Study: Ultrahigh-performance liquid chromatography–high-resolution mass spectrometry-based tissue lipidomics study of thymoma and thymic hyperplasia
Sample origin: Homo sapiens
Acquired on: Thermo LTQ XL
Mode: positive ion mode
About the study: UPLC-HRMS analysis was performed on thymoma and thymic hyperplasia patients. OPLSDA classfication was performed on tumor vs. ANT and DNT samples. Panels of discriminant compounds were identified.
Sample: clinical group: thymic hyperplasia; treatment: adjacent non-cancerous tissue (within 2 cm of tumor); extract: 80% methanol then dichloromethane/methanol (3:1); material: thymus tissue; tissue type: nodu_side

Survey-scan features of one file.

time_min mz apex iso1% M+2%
6.07 339.327 1.8e3 - -
6.07 518.456 1.6e3 - -
6.07 298.274 1.5e3 - -
6.09 384.364 4.0e3 - -
6.09 429.425 2.9e3 - -
6.09 965.988 2.5e3 - -
6.11 147.055 2.2e3 - -
6.11 179.064 2.1e3 - -
6.11 315.427 1.5e3 - -
6.11 570.421 1.5e3 - -
6.12 357.355 1.5e3 - -
6.14 198.227 6.4e3 - -
6.14 429.440 1.9e3 - -
6.14 890.249 1.5e3 - -
6.16 128.107 1.6e3 - -
6.16 171.092 1.5e3 - -
6.18 384.329 3.9e3 - -
6.18 494.431 1.8e3 - -
6.18 298.347 1.6e3 - -
6.20 385.341 4.2e3 - -
6.20 846.224 2.3e3 - -
6.20 136.021 1.8e3 - -
6.20 384.309 1.4e3 - -
6.21 385.362 2.4e3 - -
6.23 393.291 2.1e3 - -
6.23 369.428 2.0e3 - -
6.25 158.117 3.4e3 - -
6.25 127.123 1.8e3 - -
6.25 328.285 1.7e3 - -
6.25 160.133 1.7e3 - -
6.25 384.393 1.6e3 - -
6.27 200.089 4.5e3 - -
6.27 334.909 1.6e3 - -
6.27 202.107 1.4e3 - -
6.29 138.092 2.9e3 - -
6.29 362.151 2.5e3 - -
6.29 235.181 2.4e3 - -
6.29 124.087 1.6e3 - -
6.29 241.507 1.6e3 - -
6.31 429.345 3.6e3 - -
6.31 159.113 2.0e3 - -
6.31 315.437 1.6e3 - -
6.31 239.148 1.4e3 - -
6.32 429.422 6.9e3 31 -
6.32 384.323 2.9e3 - -
6.32 258.041 2.0e3 - -
6.32 213.019 1.6e3 - -
6.34 966.021 2.6e3 - -
6.34 548.407 2.0e3 - -
6.34 160.181 2.0e3 - -
6.34 429.450 2.0e3 - -
6.34 198.141 1.5e3 - -
6.34 471.378 1.4e3 - -
6.36 200.086 4.5e3 - -
6.36 398.987 1.6e3 - -
6.38 436.349 3.3e3 - -
6.38 430.399 2.1e3 - -
6.38 188.128 1.4e3 - -
6.40 406.917 2.6e3 - -
6.40 432.237 2.0e3 - -
6.40 402.377 1.7e3 - -
6.40 225.196 1.5e3 - -
6.41 663.452 2.2e3 - -
6.41 522.595 1.9e3 - -
6.41 198.303 1.7e3 - -
6.43 298.347 1.9e3 - -
6.43 103.094 1.6e3 - -
6.45 384.364 4.0e3 - -
6.45 388.253 2.1e3 - -
6.45 216.160 1.9e3 - -
6.45 816.874 1.5e3 - -
6.47 200.092 3.9e3 - -
6.47 198.124 2.3e3 - -
6.47 380.316 2.3e3 - -
6.47 966.008 2.2e3 - -
6.47 384.385 2.0e3 - -
6.47 170.125 1.6e3 - -
6.49 338.333 5.4e3 36 -
6.49 384.401 2.3e3 - -
6.49 384.382 2.2e3 - -
6.49 413.268 2.0e3 - -
6.49 618.242 1.6e3 - -
6.49 239.148 1.5e3 - -
6.49 315.432 1.4e3 - -
6.51 429.339 3.5e3 - -
6.51 494.565 3.3e3 - -
6.51 430.419 2.7e3 - -
6.51 384.318 2.5e3 - -
6.51 429.449 1.9e3 - -
6.51 461.272 1.6e3 - -
6.51 127.123 1.4e3 - -
6.52 144.138 2.2e3 - -
6.52 393.290 2.2e3 - -
6.52 904.926 2.0e3 - -
6.52 144.065 1.7e3 - -
6.52 355.368 1.6e3 - -
6.52 230.124 1.5e3 - -
6.52 241.503 1.5e3 - -
6.54 231.972 4.2e3 - -
6.54 146.117 2.7e3 - -
